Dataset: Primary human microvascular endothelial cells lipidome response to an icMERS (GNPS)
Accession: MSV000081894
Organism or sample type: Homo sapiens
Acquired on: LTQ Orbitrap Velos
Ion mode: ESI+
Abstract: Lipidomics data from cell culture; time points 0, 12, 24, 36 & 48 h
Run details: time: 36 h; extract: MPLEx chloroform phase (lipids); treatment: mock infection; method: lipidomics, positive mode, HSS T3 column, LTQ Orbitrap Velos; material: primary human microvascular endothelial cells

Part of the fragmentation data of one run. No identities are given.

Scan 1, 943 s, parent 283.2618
(95.1310,5)
(99.0948,10)
(109.1010,8)
(123.1344,16)
(137.1020,8)
(141.1521,10)
(163.2011,7)
(177.1912,6)
(227.1032,12)
(239.2067,5)
(241.2044,5)
(247.2289,49)
(265.2431,100)
(266.3360,5)

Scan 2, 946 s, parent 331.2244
(149.0840,7)
(189.1792,5)
(191.1355,6)
(209.2241,6)
(229.1906,4)
(247.1703,6)
(253.1535,5)
(261.1522,100)
(271.2220,23)
(275.1644,5)
(285.2281,4)
(303.3496,8)
(312.3770,5)
(313.2849,34)

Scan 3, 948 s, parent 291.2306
(147.1436,8)
(245.2294,13)
(255.2209,14)
(273.2346,100)

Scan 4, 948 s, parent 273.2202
(109.1008,4)
(127.1114,3)
(147.1165,16)
(149.1321,2)
(159.1164,5)
(163.1115,2)
(167.1427,5)
(199.1478,4)
(215.1789,2)
(217.1584,6)
(229.1945,2)
(245.2260,3)
(255.2100,13)
(273.2207,100)

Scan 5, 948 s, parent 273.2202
(109.1262,5)
(127.1335,9)
(145.1095,5)
(147.1332,48)
(159.1380,18)
(167.1579,37)
(173.1141,9)
(199.1084,11)
(213.1877,6)
(217.1767,21)
(229.2036,5)
(245.2155,18)
(255.1992,100)
(273.2197,16)

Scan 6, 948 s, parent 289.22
(165.1505,8)
(167.1511,4)
(203.1707,4)
(205.1862,4)
(215.1352,6)
(217.2681,8)
(229.2002,9)
(233.1427,8)
(243.2491,17)
(247.2151,4)
(253.2446,9)
(271.2388,100)

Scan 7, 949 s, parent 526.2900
(227.2123,6)
(385.2937,100)
(508.3271,24)
(509.3845,45)
(517.8627,8)

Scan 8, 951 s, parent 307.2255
(95.0849,10)
(109.1007,17)
(121.1006,9)
(123.1164,15)
(137.0957,10)
(151.1478,9)
(220.1814,31)
(247.2050,82)
(273.2205,9)
(274.2281,20)
(289.2153,20)
(289.2523,11)
(290.2226,19)
(307.2255,100)

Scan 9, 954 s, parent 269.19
(109.1117,10)
(111.1359,5)
(123.1618,8)
(127.1669,6)
(137.1371,8)
(149.1603,10)
(163.2010,5)
(165.1457,6)
(167.1661,6)
(209.1897,7)
(213.1292,33)
(227.1937,62)
(233.2246,59)
(251.2194,100)

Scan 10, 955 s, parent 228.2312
(170.1437,4)
(172.1725,5)
(175.2232,29)
(193.2024,66)
(200.1387,3)
(210.1588,31)
(211.1391,100)

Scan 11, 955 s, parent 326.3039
(284.2939,16)
(298.3093,69)
(326.3044,100)

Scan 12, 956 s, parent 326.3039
(183.0983,40)
(205.2251,4)
(256.2877,4)
(266.2403,4)
(270.2560,10)
(284.2826,20)
(290.1543,4)
(291.1817,8)
(298.2991,100)
(308.2747,46)
(309.2703,46)

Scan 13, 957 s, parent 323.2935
(95.0849,44)
(97.1006,18)
(109.1007,67)
(121.1006,32)
(123.0801,18)
(123.1164,100)
(135.0800,20)
(135.1163,17)
(137.0958,15)
(137.1320,30)
(149.1320,19)
(151.1475,24)
(191.1791,17)
(267.1510,15)

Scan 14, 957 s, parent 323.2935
(109.0788,6)
(123.1132,17)
(137.0863,5)
(151.1789,5)
(163.1597,6)
(191.2255,5)
(221.2586,4)
(249.2284,4)
(263.3094,7)
(265.2808,7)
(267.1175,11)
(277.2161,4)
(287.2864,21)
(305.2867,100)

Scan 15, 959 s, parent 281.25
(109.1143,8)
(123.1270,12)
(137.1241,6)
(151.1091,8)
(165.1424,6)
(179.1849,6)
(205.1917,8)
(206.1119,6)
(207.1025,15)
(223.1819,19)
(225.1628,8)
(245.2450,45)
(263.2214,100)
(264.3119,7)

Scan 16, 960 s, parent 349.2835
(119.1014,8)
(121.0209,7)
(123.1339,17)
(125.1600,8)
(137.1176,9)
(149.1925,16)
(151.1268,14)
(165.1542,7)
(189.1596,9)
(235.2306,11)
(237.1782,9)
(313.2507,14)
(331.2572,100)
(331.9555,9)

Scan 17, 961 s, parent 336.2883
(147.1201,38)
(167.1812,12)
(195.2232,4)
(254.2052,3)
(255.2365,11)
(273.2059,100)
(291.2126,65)
(301.2930,25)
(318.3359,11)
(319.3138,68)

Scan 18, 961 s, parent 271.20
(145.1570,8)
(161.1113,5)
(165.1249,11)
(187.1270,7)
(197.1847,10)
(201.1893,7)
(211.1402,8)
(213.1586,15)
(215.1499,53)
(227.1531,10)
(229.1748,17)
(241.1643,9)
(243.2046,39)
(253.2162,100)

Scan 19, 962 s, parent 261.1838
(107.0621,19)
(135.0749,12)
(149.0720,21)
(163.1023,14)
(175.1911,7)
(177.1089,40)
(187.1741,9)
(191.0887,46)
(201.1131,8)
(203.0855,12)
(205.1399,24)
(217.2250,10)
(233.2925,7)
(243.1957,100)

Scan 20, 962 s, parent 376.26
(207.1365,1)
(209.1284,1)
(259.1431,1)
(274.1668,1)
(275.1715,1)
(291.1936,15)
(292.1971,8)
(293.1853,3)
(302.1853,2)
(318.1798,1)
(319.1844,1)
(358.2473,1)
(376.2580,100)

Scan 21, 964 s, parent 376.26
(259.1124,31)
(260.1419,24)
(274.2082,60)
(275.1866,65)
(291.1609,88)
(292.1917,100)
(293.2005,22)
(302.3000,9)
(317.2495,12)
(318.2544,32)
(319.2130,17)
(331.3655,10)
(358.2786,86)
(359.1983,26)

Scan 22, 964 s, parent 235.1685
(95.0850,4)
(97.1007,3)
(135.0802,5)
(137.0594,4)
(147.0802,3)
(151.0750,11)
(161.0958,9)
(165.0907,15)
(175.1115,3)
(179.1063,8)
(193.1219,4)
(207.1739,3)
(217.1583,6)
(235.1687,100)

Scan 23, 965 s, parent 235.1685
(97.1123,20)
(111.1335,11)
(123.1204,15)
(137.0618,18)
(151.1370,46)
(161.1281,18)
(165.1243,55)
(175.1872,12)
(177.1638,11)
(179.1451,35)
(189.2236,12)
(207.2599,18)
(217.1700,100)
(235.1712,31)

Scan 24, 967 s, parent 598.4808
(147.1021,14)
(184.1228,9)
(227.2230,15)
(273.1894,67)
(291.1721,100)
(308.2365,28)
(460.4285,25)
(487.4437,43)
(517.4349,11)
(535.3302,12)
(542.2037,16)
(553.3133,15)
(580.2981,18)
(581.4088,47)

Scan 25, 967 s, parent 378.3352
(113.9008,33)
(117.9680,33)
(138.9128,39)
(146.0635,44)
(165.8247,36)
(169.8191,41)
(173.1267,33)
(378.3398,100)

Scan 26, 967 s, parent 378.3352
(88.0918,100)
(123.0779,4)
(228.2485,7)
(257.1155,4)
(273.2953,4)
(293.1919,3)
(318.1997,3)
(333.3516,4)
(350.4288,3)
(360.2534,27)
(361.2853,14)

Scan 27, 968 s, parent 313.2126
(149.0672,22)
(169.1423,8)
(191.1327,12)
(205.1403,10)
(215.1597,10)
(253.1877,40)
(257.1182,38)
(267.1701,11)
(271.2335,12)
(277.3077,15)
(281.2424,12)
(284.3123,93)
(285.2970,100)
(295.2181,70)

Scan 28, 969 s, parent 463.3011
(195.2203,7)
(209.0928,10)
(255.1316,27)
(351.2087,7)
(356.2941,6)
(376.3379,10)
(403.3729,24)
(405.2818,86)
(407.2394,10)
(417.4205,10)
(418.3279,5)
(427.4146,14)
(445.3508,100)
(446.3466,24)

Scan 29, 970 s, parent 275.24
(147.1169,4)
(148.0853,4)
(149.1215,8)
(177.1548,3)
(191.1224,13)
(201.1609,8)
(205.1459,5)
(219.1509,6)
(229.2044,4)
(257.2244,100)

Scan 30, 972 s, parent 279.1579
(149.0290,18)
(205.0331,100)
(261.2124,11)
